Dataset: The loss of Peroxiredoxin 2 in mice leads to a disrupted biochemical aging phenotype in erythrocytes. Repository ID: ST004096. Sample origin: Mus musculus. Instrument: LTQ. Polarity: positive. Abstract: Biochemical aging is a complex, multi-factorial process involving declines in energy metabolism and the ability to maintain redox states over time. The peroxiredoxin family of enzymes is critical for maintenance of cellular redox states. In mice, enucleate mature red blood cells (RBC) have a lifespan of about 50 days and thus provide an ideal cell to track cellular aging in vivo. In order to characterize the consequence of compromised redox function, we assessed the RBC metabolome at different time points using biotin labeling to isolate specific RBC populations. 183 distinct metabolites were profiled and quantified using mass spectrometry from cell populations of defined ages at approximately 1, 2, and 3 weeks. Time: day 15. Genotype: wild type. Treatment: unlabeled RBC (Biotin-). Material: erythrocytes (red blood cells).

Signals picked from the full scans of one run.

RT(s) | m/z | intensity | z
326 | 502.1 | 2.4e6 | 1
326 | 524.3 | 3.5e5 | -
326 | 470.2 | 2.1e5 | 1
326 | 438.3 | 9.4e4 | -
327 | 520.3 | 4.3e5 | 1
327 | 450.2 | 7.9e4 | -
327 | 456.2 | 7.0e4 | -
327 | 478.2 | 1.9e5 | 1
327 | 542.3 | 1.4e5 | -
327 | 468.0 | 7.7e4 | -
327 | 766.4 | 6.9e4 | 1
327 | 426.1 | 3.5e5 | 1
327 | 678.4 | 1.1e5 | 1
327 | 319.2 | 6.3e4 | -
328 | 414.2 | 8.9e5 | 1
328 | 528.2 | 3.4e5 | -
328 | 590.3 | 2.1e5 | 1
328 | 425.5 | 1.6e5 | -
328 | 634.4 | 1.5e5 | -
328 | 431.3 | 1.0e5 | -
328 | 318.1 | 9.5e4 | -
328 | 530.3 | 9.5e4 | -
328 | 595.5 | 7.1e4 | 1
328 | 550.3 | 6.3e4 | -
328 | 458.2 | 5.8e5 | 1
328 | 419.3 | 4.1e5 | -
328 | 546.3 | 2.6e5 | 1
328 | 463.4 | 2.4e5 | 1
328 | 507.4 | 1.5e5 | 1
328 | 413.6 | 1.4e5 | -
328 | 382.2 | 1.2e5 | -
328 | 551.4 | 1.0e5 | 1
329 | 635.4 | 1.6e5 | -
329 | 370.2 | 1.5e5 | 1
329 | 418.6 | 1.4e5 | -
329 | 375.3 | 7.1e4 | -
329 | 307.1 | 1.4e6 | 1
329 | 470.1 | 5.8e5 | 1
329 | 329.3 | 3.5e5 | -
329 | 365.9 | 3.4e5 | -
329 | 323.5 | 2.9e5 | -
329 | 746.5 | 1.0e5 | -
329 | 475.4 | 1.0e5 | -
329 | 367.2 | 9.4e4 | -
330 | 828.6 | 2.0e5 | 1
330 | 411.4 | 1.0e5 | -
330 | 529.2 | 1.0e5 | -
330 | 505.3 | 6.2e4 | -
330 | 302.1 | 8.1e4 | -
330 | 303.2 | 7.1e4 | -
330 | 427.5 | 2.4e5 | -
330 | 433.4 | 1.2e5 | 1
331 | 428.2 | 6.0e5 | 1
331 | 496.3 | 5.8e5 | 1
331 | 362.0 | 3.4e5 | 1
331 | 454.1 | 2.9e5 | 1
331 | 420.2 | 2.1e5 | 1
331 | 518.3 | 1.4e5 | 1
331 | 722.3 | 9.8e4 | 1
331 | 361.4 | 9.0e4 | -
331 | 394.5 | 8.1e4 | -
331 | 681.1 | 8.0e4 | -
331 | 472.2 | 7.9e4 | -
331 | 663.4 | 1.5e5 | 1
331 | 810.4 | 8.2e4 | -
332 | 815.5 | 1.5e5 | -
332 | 522.4 | 1.7e5 | 1
332 | 345.1 | 9.0e4 | -
332 | 530.2 | 8.4e5 | 1
332 | 480.2 | 2.9e5 | 1
332 | 680.0 | 1.7e5 | -
332 | 552.3 | 1.3e5 | 1
332 | 837.5 | 1.1e5 | -
332 | 544.3 | 1.1e5 | 1
332 | 332.1 | 8.3e4 | -
332 | 824.3 | 6.5e4 | -
333 | 756.5 | 3.3e6 | 1
333 | 464.1 | 2.6e5 | 1
333 | 736.5 | 2.1e5 | 1
333 | 768.4 | 1.6e5 | 1
333 | 816.5 | 1.2e5 | 1
333 | 832.5 | 1.1e5 | 1
333 | 856.4 | 7.7e4 | 1
333 | 469.4 | 7.5e4 | -
333 | 496.4 | 5.3e5 | 1
333 | 518.4 | 1.7e5 | 1
334 | 442.1 | 9.9e5 | 1
334 | 447.4 | 1.3e5 | 1
335 | 734.5 | 1.8e6 | 1
335 | 522.4 | 7.9e4 | -
336 | 706.5 | 6.8e4 | 1
336 | 703.4 | 2.9e5 | 1
336 | 806.5 | 1.5e5 | 1
336 | 731.5 | 9.0e4 | -
336 | 394.5 | 8.3e4 | -
337 | 723.6 | 7.3e4 | -
337 | 725.5 | 7.5e4 | 1
337 | 764.3 | 7.1e4 | 1
338 | 439.2 | 3.7e5 | 1
338 | 456.2 | 1.1e7 | 1
338 | 461.4 | 1.6e6 | 1
338 | 498.0 | 3.3e5 | 1
338 | 898.1 | 2.6e5 | 1
339 | 752.6 | 1.2e5 | -
340 | 330.1 | 1.7e5 | 1
340 | 419.1 | 1.5e5 | 1
341 | 754.5 | 1.1e5 | 1
341 | 732.5 | 1.1e5 | 1
341 | 441.4 | 7.4e4 | -
342 | 781.8 | 2.2e5 | -
342 | 760.5 | 1.8e6 | 1
342 | 782.5 | 1.4e6 | 1
342 | 794.3 | 2.8e5 | 1
342 | 475.4 | 2.4e5 | 1
342 | 718.3 | 6.7e4 | 1
343 | 470.2 | 1.5e6 | 1
343 | 453.2 | 6.3e4 | -
343 | 790.3 | 4.1e5 | 1
343 | 458.3 | 7.9e4 | -
344 | 811.2 | 1.3e5 | -
344 | 524.4 | 8.2e4 | 1
344 | 384.3 | 6.1e4 | -
344 | 548.1 | 3.2e5 | 1
344 | 563.4 | 1.4e5 | 1
344 | 547.4 | 8.1e4 | -
344 | 399.1 | 7.4e4 | 1
345 | 804.5 | 2.9e5 | 1
346 | 360.3 | 6.9e4 | -
346 | 440.0 | 2.3e5 | -
347 | 740.3 | 2.8e5 | 1
347 | 839.6 | 9.7e4 | 1
347 | 370.2 | 1.2e5 | 1
348 | 411.3 | 6.4e4 | -
348 | 484.2 | 1.5e6 | 1
348 | 489.4 | 1.9e5 | 1
348 | 868.7 | 7.2e4 | 1
350 | 810.5 | 8.1e5 | 1
350 | 102.2 | 1.9e5 | 1
350 | 370.1 | 2.4e5 | 1
351 | 768.3 | 2.4e5 | 1
351 | 787.5 | 1.7e5 | -
351 | 101.2 | 8.1e4 | -
351 | 808.5 | 2.7e5 | -
351 | 809.7 | 2.5e5 | -
351 | 832.5 | 2.4e5 | 1
351 | 744.3 | 7.5e4 | 1
352 | 830.4 | 1.2e5 | 1
352 | 780.5 | 2.5e5 | 1
353 | 766.3 | 6.2e5 | 1
353 | 394.5 | 9.0e4 | -
353 | 498.1 | 1.4e5 | 1
353 | 796.2 | 1.0e5 | -
354 | 391.1 | 2.0e6 | 1
354 | 797.9 | 3.7e5 | -
354 | 802.8 | 3.5e5 | 1
354 | 413.3 | 2.6e5 | 1
354 | 407.6 | 2.3e5 | 1
354 | 406.5 | 9.1e4 | -
354 | 449.3 | 6.3e4 | -
354 | 797.6 | 7.6e5 | 1
354 | 450.0 | 3.6e5 | 1
355 | 758.5 | 1.5e6 | 1
355 | 388.1 | 9.5e4 | 1
356 | 761.7 | 1.0e5 | -
356 | 181.1 | 7.8e4 | -
358 | 384.2 | 6.4e4 | -
358 | 338.3 | 8.7e4 | -
359 | 338.5 | 1.1e5 | -
359 | 417.4 | 8.8e5 | 1
359 | 455.0 | 2.7e5 | -
359 | 701.5 | 8.0e4 | 1
359 | 762.5 | 6.3e5 | 1
359 | 412.8 | 5.0e5 | 1
359 | 802.4 | 4.2e5 | -
360 | 805.3 | 3.8e7 | -
360 | 395.1 | 2.7e7 | 1
360 | 806.8 | 9.9e6 | -
360 | 811.0 | 9.8e6 | 1
360 | 808.5 | 5.8e5 | -
360 | 748.4 | 1.5e5 | 1
360 | 454.0 | 8.7e5 | -
360 | 802.8 | 6.6e5 | -
360 | 801.4 | 2.1e5 | -
360 | 408.4 | 2.0e5 | -
360 | 426.1 | 1.2e5 | 1
360 | 856.2 | 6.3e4 | 1
361 | 411.6 | 3.7e6 | -
361 | 810.2 | 2.8e6 | -
361 | 786.5 | 1.9e6 | 1
361 | 784.5 | 4.5e5 | -
361 | 409.2 | 4.0e5 | -
361 | 453.3 | 2.3e5 | -
361 | 815.4 | 2.0e5 | 1
361 | 826.0 | 1.8e5 | -
361 | 744.4 | 1.2e5 | 1
361 | 792.4 | 9.5e4 | 1
361 | 495.7 | 9.4e4 | -
361 | 800.3 | 9.3e4 | -
361 | 820.3 | 7.4e4 | -
361 | 785.7 | 5.2e5 | -
361 | 826.8 | 2.1e5 | 1
361 | 742.3 | 1.9e5 | 1
361 | 720.4 | 1.4e5 | -
361 | 825.2 | 8.5e4 | -
361 | 795.3 | 6.7e4 | -
362 | 800.9 | 8.1e4 | -
362 | 829.8 | 7.8e4 | 1
363 | 835.3 | 7.1e4 | -
364 | 161.0 | 1.2e5 | -
364 | 829.4 | 7.3e4 | -
365 | 359.3 | 1.7e5 | 1
365 | 818.8 | 8.8e4 | -
366 | 409.0 | 7.3e5 | -
366 | 198.8 | 2.7e5 | -
366 | 819.4 | 1.2e5 | -
366 | 431.3 | 6.4e4 | -
367 | 206.0 | 9.1e4 | -
367 | 788.4 | 5.1e5 | 1
367 | 176.1 | 9.2e4 | -
367 | 174.2 | 8.4e4 | -
368 | 206.7 | 1.6e5 | -
368 | 526.2 | 7.2e4 | -
369 | 174.9 | 3.7e5 | -
369 | 411.3 | 3.2e5 | -
369 | 805.1 | 2.3e5 | -
369 | 483.9 | 2.0e5 | 1
369 | 328.7 | 8.5e4 | -
369 | 812.0 | 7.2e4 | -
369 | 172.9 | 6.2e5 | -
369 | 411.8 | 2.8e5 | -
369 | 204.1 | 1.0e5 | -
370 | 391.0 | 1.8e5 | -
370 | 208.7 | 1.5e5 | -
370 | 811.2 | 7.1e4 | -
370 | 312.4 | 6.2e4 | -
370 | 194.8 | 2.8e5 | -
370 | 804.0 | 7.5e4 | -
370 | 177.0 | 2.5e5 | -
370 | 784.4 | 2.0e5 | -
371 | 208.0 | 7.9e4 | -
371 | 180.8 | 1.0e6 | -
371 | 148.9 | 5.0e5 | -
372 | 394.5 | 2.0e5 | -
372 | 401.4 | 1.0e5 | -
372 | 724.3 | 8.3e4 | 1
372 | 410.9 | 1.2e5 | -
372 | 338.3 | 8.3e4 | 1
372 | 407.4 | 7.8e4 | -
372 | 200.1 | 6.3e4 | -
373 | 204.7 | 3.4e5 | -
373 | 666.3 | 7.9e4 | -
373 | 354.2 | 7.6e5 | -
373 | 833.4 | 9.6e4 | 1
373 | 307.0 | 7.8e4 | -
374 | 423.0 | 4.9e5 | 1
374 | 828.9 | 1.6e5 | -
374 | 155.1 | 8.0e4 | -
374 | 854.0 | 3.2e5 | -
374 | 858.0 | 1.8e5 | 1
374 | 441.3 | 1.3e5 | 1
374 | 186.9 | 1.1e5 | -
374 | 834.9 | 9.7e4 | 1
374 | 856.2 | 8.5e4 | -
374 | 807.4 | 7.2e4 | -
374 | 829.5 | 3.4e5 | -
374 | 180.1 | 1.9e5 | -
374 | 355.2 | 1.7e5 | -
374 | 857.1 | 1.6e5 | -
374 | 434.2 | 1.6e5 | -
374 | 411.2 | 1.3e5 | -
374 | 422.4 | 1.1e5 | -
374 | 477.9 | 9.0e4 | -
375 | 419.0 | 1.9e6 | 1
375 | 853.4 | 6.8e5 | 1
375 | 435.8 | 2.8e5 | 1
375 | 764.3 | 2.7e5 | 1
375 | 102.2 | 2.4e5 | 1
375 | 204.1 | 1.0e5 | -
375 | 851.3 | 8.0e4 | -
375 | 828.1 | 7.5e4 | -
375 | 811.5 | 7.3e4 | -
376 | 830.6 | 1.0e5 | 1
376 | 650.2 | 7.0e4 | 1
376 | 792.3 | 6.7e4 | 1
376 | 163.1 | 6.2e4 | -
377 | 435.4 | 4.9e5 | -
377 | 164.9 | 4.0e5 | 1
377 | 196.9 | 2.0e5 | -
377 | 167.0 | 1.2e5 | -
377 | 433.3 | 8.1e4 | -
377 | 101.2 | 1.1e5 | -
378 | 204.1 | 1.2e5 | -
378 | 200.9 | 1.1e5 | -
378 | 546.1 | 6.3e4 | 1
379 | 412.0 | 1.0e5 | -
379 | 203.0 | 7.4e4 | -
380 | 202.0 | 7.0e4 | -
380 | 147.1 | 6.8e4 | -
381 | 172.1 | 8.3e4 | -
381 | 336.8 | 1.1e5 | -
381 | 324.3 | 1.8e5 | -
383 | 151.1 | 2.6e5 | -
383 | 135.2 | 2.1e5 | -
383 | 198.0 | 1.8e5 | -
383 | 169.1 | 1.1e5 | -
383 | 411.9 | 9.7e4 | -
383 | 150.1 | 9.2e4 | -
383 | 234.1 | 8.1e4 | -
383 | 185.1 | 7.9e4 | -
383 | 168.1 | 7.5e4 | -
383 | 136.2 | 6.5e4 | -
384 | 164.0 | 1.6e5 | -
385 | 369.3 | 6.8e4 | -
385 | 195.8 | 6.5e5 | -
386 | 152.1 | 9.4e4 | -
387 | 182.1 | 1.1e5 | -
391 | 209.8 | 1.0e5 | -
391 | 194.0 | 7.0e4 | -
397 | 394.5 | 8.1e4 | -
417 | 148.1 | 6.3e4 | -
